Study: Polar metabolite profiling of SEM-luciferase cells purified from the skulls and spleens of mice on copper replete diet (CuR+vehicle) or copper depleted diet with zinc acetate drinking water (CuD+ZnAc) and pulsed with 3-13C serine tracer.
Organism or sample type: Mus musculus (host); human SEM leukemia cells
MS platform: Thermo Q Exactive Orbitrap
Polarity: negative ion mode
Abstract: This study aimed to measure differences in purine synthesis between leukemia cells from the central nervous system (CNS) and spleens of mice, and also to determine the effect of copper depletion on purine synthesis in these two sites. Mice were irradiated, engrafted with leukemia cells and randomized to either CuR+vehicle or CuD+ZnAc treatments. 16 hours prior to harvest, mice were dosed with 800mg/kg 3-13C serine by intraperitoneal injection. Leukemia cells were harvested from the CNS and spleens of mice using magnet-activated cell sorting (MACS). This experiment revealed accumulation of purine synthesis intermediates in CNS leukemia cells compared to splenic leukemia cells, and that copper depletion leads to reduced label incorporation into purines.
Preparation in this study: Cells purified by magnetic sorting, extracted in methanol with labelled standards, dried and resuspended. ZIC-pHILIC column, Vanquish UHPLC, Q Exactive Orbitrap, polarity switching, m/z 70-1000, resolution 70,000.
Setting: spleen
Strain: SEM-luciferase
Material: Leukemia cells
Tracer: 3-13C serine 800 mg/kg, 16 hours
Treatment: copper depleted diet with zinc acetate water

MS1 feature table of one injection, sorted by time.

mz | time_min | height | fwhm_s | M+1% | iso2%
306.049 | 8.96 | 4.2e5 | 8 | - | -
228.997 | 8.96 | 4.2e5 | 23 | - | -
153.067 | 8.96 | 4.1e5 | 9 | - | -
137.036 | 8.96 | 3.3e5 | 45 | - | -
376.042 | 8.98 | 2.2e6 | 33 | 26 | -
252.022 | 8.98 | 8.6e5 | 9 | - | -
558.067 | 8.98 | 8.0e5 | 14 | - | -
256.237 | 8.98 | 6.0e5 | 145 | - | -
405.069 | 8.98 | 4.7e5 | 23 | - | -
528.042 | 8.98 | 4.3e5 | 9 | - | -
121.041 | 8.98 | 2.3e5 | 9 | - | -
369.022 | 9.00 | 9.3e5 | 15 | - | -
453.090 | 9.00 | 7.9e5 | 28 | - | -
108.004 | 9.00 | 7.6e5 | 10 | - | -
345.003 | 9.00 | 7.5e5 | 13 | - | -
260.072 | 9.00 | 5.1e5 | 15 | - | -
284.268 | 9.00 | 4.6e5 | 48 | - | -
835.139 | 9.00 | 4.5e5 | 10 | - | -
198.061 | 9.00 | 4.3e5 | 16 | - | -
276.988 | 9.00 | 4.1e5 | 18 | - | -
228.052 | 9.00 | 3.8e5 | 21 | - | -
333.020 | 9.00 | 3.2e5 | 63 | - | -
286.051 | 9.02 | 7.3e5 | 14 | - | -
175.008 | 9.02 | 6.6e5 | 6 | - | -
678.081 | 9.02 | 5.7e5 | 6 | - | -
166.023 | 9.02 | 5.4e5 | 10 | - | -
144.031 | 9.02 | 3.8e5 | 78 | - | -
214.084 | 9.02 | 3.4e5 | 9 | - | -
357.997 | 9.02 | 3.2e5 | 13 | - | -
297.084 | 9.02 | 3.1e5 | 10 | - | -
227.961 | 9.04 | 2.3e6 | 25 | - | -
297.884 | 9.04 | 7.6e5 | 42 | - | -
382.966 | 9.04 | 6.9e5 | 22 | - | -
477.070 | 9.04 | 5.4e5 | 17 | - | -
229.036 | 9.04 | 4.5e5 | 21 | - | -
697.055 | 9.04 | 3.7e5 | 9 | - | -
183.030 | 9.04 | 3.5e5 | 16 | - | -
197.912 | 9.04 | 3.2e5 | 33 | - | -
249.026 | 9.04 | 3.1e5 | 9 | - | -
154.981 | 9.04 | 2.8e5 | 11 | - | -
